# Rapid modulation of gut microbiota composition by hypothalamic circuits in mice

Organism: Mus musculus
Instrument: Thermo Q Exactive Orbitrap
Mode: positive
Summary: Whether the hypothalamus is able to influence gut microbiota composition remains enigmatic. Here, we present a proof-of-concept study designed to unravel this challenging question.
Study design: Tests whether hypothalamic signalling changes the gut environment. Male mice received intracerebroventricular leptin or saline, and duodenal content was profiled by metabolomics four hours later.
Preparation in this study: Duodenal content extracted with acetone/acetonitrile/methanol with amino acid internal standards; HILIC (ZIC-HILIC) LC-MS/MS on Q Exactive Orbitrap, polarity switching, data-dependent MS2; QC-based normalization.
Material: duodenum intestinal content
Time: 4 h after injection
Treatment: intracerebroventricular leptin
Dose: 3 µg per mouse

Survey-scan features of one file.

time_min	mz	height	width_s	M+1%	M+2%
12.03	177.0247	1.2e6	13	-	-
12.03	150.0138	7.6e5	13	-	-
12.03	166.0533	4.7e5	16	-	-
12.03	87.0553	4.2e5	10	-	-
12.03	360.1875	2.3e5	13	-	-
12.03	76.0215	1.7e5	26	-	-
12.03	276.1189	1.1e5	19	-	-
12.03	204.1343	9.4e4	45	-	-
12.03	118.0818	8.9e4	86	-	-
12.03	300.1550	8.2e4	13	-	-
12.03	155.0815	7.6e4	93	-	-
12.03	204.1231	7.2e4	67	-	-
12.03	131.1204	6.7e4	234	-	-
12.03	432.2798	5.7e4	77	-	-
12.08	203.1026	1.6e6	13	-	-
12.08	100.0757	1.5e6	29	-	-
12.08	110.0571	1.2e6	13	-	-
12.08	77.0427	1.1e6	16	-	-
12.08	120.1019	1.1e6	42	-	-
12.08	88.0393	7.8e5	16	-	-
12.08	173.0210	7.8e5	13	-	-
12.08	367.1432	6.1e5	13	-	-
12.08	139.0552	6.0e5	13	-	-
12.08	60.0447	4.8e5	19	-	-
12.08	121.0648	3.9e5	26	-	-
12.08	341.1816	3.3e5	19	-	-
12.08	347.1923	3.0e5	13	-	-
12.08	152.0648	2.6e5	96	-	-
12.08	327.1660	2.5e5	22	-	-
12.08	164.0918	2.1e5	22	-	-
12.08	216.9848	1.9e5	16	-	-
12.08	742.2972	1.8e5	10	-	-
12.08	598.3191	1.8e5	13	-	-
12.08	382.2443	1.7e5	13	-	-
12.08	277.1029	1.7e5	19	-	-
12.08	601.3346	1.5e5	13	-	-
12.08	289.1504	1.5e5	19	-	-
12.08	262.1395	1.2e5	13	-	-
12.08	74.0236	1.1e5	13	-	-
12.08	179.1036	9.9e4	32	-	-
12.08	98.9842	8.8e4	13	-	-
12.08	118.0902	8.6e4	35	-	-
12.08	119.0825	6.9e4	26	-	-
12.08	123.0917	6.4e4	125	-	-
12.08	245.1858	5.8e4	32	-	-
12.08	242.1497	5.5e4	19	-	-
12.08	176.0918	5.4e4	26	-	-
12.08	349.0736	5.1e4	29	-	-
12.08	162.0953	5.1e4	39	-	-
12.08	83.0674	5.0e4	29	-	-
12.13	178.0086	3.9e5	13	-	-
12.13	209.0590	3.4e5	13	-	-
12.13	363.1872	3.3e5	16	-	-
12.13	248.1238	3.0e5	10	-	-
12.13	196.1080	1.8e5	16	-	-
12.13	90.0581	1.8e5	39	-	-
12.13	61.0287	1.2e5	71	-	-
12.13	369.2128	1.0e5	19	-	-
12.13	181.1335	6.0e4	340	-	-
12.13	256.1752	4.9e4	80	-	-
12.19	244.1290	4.7e5	13	-	-
12.19	568.2911	3.2e5	13	31	-
12.24	123.0553	1.3e6	23	-	-
12.24	221.1131	8.2e5	19	-	-
12.24	329.2179	5.7e5	13	-	-
12.24	121.0648	4.0e5	32	-	-
12.24	173.0921	2.3e5	42	-	-
12.24	349.1714	2.3e5	19	-	-
12.24	132.1071	2.0e5	35	-	-
12.24	284.6490	1.2e5	13	-	-
12.24	504.2815	1.2e5	26	-	-
12.24	326.1343	1.2e5	16	-	-
12.24	387.2958	1.1e5	16	-	-
12.24	118.0906	1.0e5	29	-	-
12.24	786.6000	9.6e4	138	-	-
12.24	304.1498	6.8e4	13	-	-
12.24	405.1972	6.3e4	16	-	-
12.24	95.0636	6.2e4	39	-	-
12.24	166.0968	5.0e4	32	-	-
12.24	87.0999	4.9e4	38	-	-
12.24	186.0874	4.5e4	16	-	-
12.24	124.0869	4.4e4	23	-	-
12.24	441.3400	4.4e4	39	-	-
12.24	496.3390	4.4e4	29	-	-
12.24	149.0597	4.3e4	51	-	-
12.29	218.1135	1.2e6	13	-	-
12.29	67.0418	4.8e5	45	-	-
12.29	434.2242	1.6e5	22	-	-
12.29	152.0221	1.5e5	55	-	-
12.29	81.9880	1.4e5	77	-	-
12.29	420.2082	1.1e5	13	-	-
12.29	388.2536	7.0e4	112	-	-
12.29	115.0727	6.5e4	71	-	-
12.29	68.0496	4.9e4	42	-	-
12.29	183.1128	4.8e4	26	-	-
12.35	204.0979	1.0e6	13	-	-
12.35	319.1610	9.7e5	13	-	-
12.35	341.1429	4.1e5	19	-	-
12.35	249.1079	3.8e5	13	-	-
12.35	407.2650	2.5e5	13	-	-
12.35	533.3258	5.6e4	16	-	-
12.35	118.0750	5.2e4	71	-	-
12.40	83.0579	4.7e5	48	-	-
12.40	437.1337	4.2e5	13	-	-
12.40	425.2503	1.4e5	13	-	-
12.40	83.0813	1.2e5	10	-	-
12.40	532.3235	9.7e4	23	-	-
12.40	472.3484	7.3e4	16	-	-
12.40	81.0256	5.7e4	32	-	-
12.40	95.0564	5.4e4	90	-	-
12.40	90.0326	5.3e4	29	-	-
12.40	266.6656	4.9e4	19	-	-
12.46	205.0819	3.4e5	22	-	-
12.46	382.1695	2.8e5	13	-	-
12.46	247.1651	2.8e5	19	-	-
12.46	360.1874	2.1e5	13	-	-
12.46	229.1182	1.5e5	32	-	-
12.46	205.1182	6.7e4	19	-	-
12.46	126.0219	5.6e4	77	-	-
12.46	310.3102	4.9e4	26	-	-
12.51	121.0761	3.5e5	19	-	-
12.51	230.1134	2.5e5	22	-	-
12.51	190.1074	1.3e5	71	-	-
12.51	90.0593	8.8e4	48	-	-
12.51	145.0971	4.3e4	19	-	-
12.56	640.4388	1.5e6	13	33	-
12.56	401.2868	8.5e5	13	18	-
12.56	113.0710	3.3e5	29	-	-
12.56	594.3243	3.1e5	13	-	-
12.56	70.0653	3.0e5	74	-	-
12.56	204.0866	2.7e5	13	-	-
12.56	333.1402	2.4e5	10	-	-
12.56	306.1293	1.8e5	16	-	-
12.56	166.0805	1.7e5	103	-	-
12.56	89.0709	1.6e5	58	-	-
12.56	336.1649	1.4e5	16	-	-
12.56	302.0632	1.2e5	26	-	-
12.56	569.3265	1.1e5	16	-	-
12.56	390.1978	9.8e4	29	-	-
12.56	469.2227	9.6e4	22	-	-
12.56	529.3701	7.2e4	19	-	-
12.56	158.0925	6.1e4	29	-	-
12.56	186.0761	5.7e4	22	-	-
12.56	166.0975	4.9e4	29	-	-
12.56	146.0601	4.7e4	87	-	-
12.72	238.0450	1.6e6	10	-	-
12.72	198.0526	5.9e5	10	-	-
12.72	129.1023	3.0e5	26	-	-
12.72	116.1069	2.8e5	295	-	-
12.72	146.0923	1.3e5	26	-	-
12.72	510.3032	9.4e4	13	-	-
12.72	167.0833	7.1e4	83	-	-
12.72	210.1123	6.3e4	32	-	-
12.72	98.9841	6.0e4	26	-	-
12.72	213.1234	5.2e4	29	-	-
12.72	242.1498	5.0e4	38	-	-
12.72	301.1504	5.0e4	22	-	-
12.72	124.0428	4.9e4	64	-	-
12.72	121.0811	4.6e4	67	-	-
12.78	62.0603	1.5e6	74	4	-
12.78	123.0553	1.3e6	22	-	-
12.78	453.2820	1.0e6	13	20	-
12.78	498.3398	7.2e5	16	25	-
12.78	248.1239	6.4e5	13	-	-
12.78	610.3559	5.8e5	13	31	-
12.78	114.0620	5.5e5	74	-	-
12.78	122.0812	4.5e5	13	-	-
12.78	249.6735	3.7e5	13	40	-
12.78	489.2301	3.0e5	13	-	-
12.78	60.0811	3.0e5	54	-	-
12.78	461.2352	2.4e5	13	-	-
12.78	278.1345	2.3e5	16	-	-
12.78	382.2447	1.9e5	13	-	-
12.78	470.3336	1.7e5	10	-	-
12.78	451.2662	1.2e5	19	-	-
12.78	150.0763	1.2e5	83	-	-
12.78	305.1452	1.2e5	22	-	-
12.78	153.0658	1.1e5	154	-	-
12.78	118.0652	8.3e4	83	-	-
12.78	156.1383	7.9e4	167	-	-
12.78	782.5676	7.4e4	87	-	-
12.78	74.0713	7.3e4	45	-	-
12.78	106.0527	6.1e4	19	-	-
12.78	86.0236	4.7e4	67	-	-
12.83	234.1083	1.1e6	13	-	-
12.83	122.0964	1.1e6	164	9	-
12.83	276.1188	7.0e5	10	-	-
12.83	114.0333	2.2e5	61	-	-
12.83	758.5691	1.4e5	132	-	-
12.83	386.1853	1.3e5	22	-	-
12.83	105.0699	1.3e5	48	-	-
12.83	113.1074	1.3e5	16	-	-
12.83	149.0743	1.0e5	119	-	-
12.83	182.0304	8.7e4	87	-	-
12.83	181.0720	8.3e4	125	-	-
12.83	133.0991	8.1e4	35	-	-
12.83	101.0710	7.7e4	80	-	-
12.83	151.0866	6.6e4	93	-	-
12.83	131.0493	5.9e4	29	-	-
12.83	154.0862	5.9e4	224	-	-
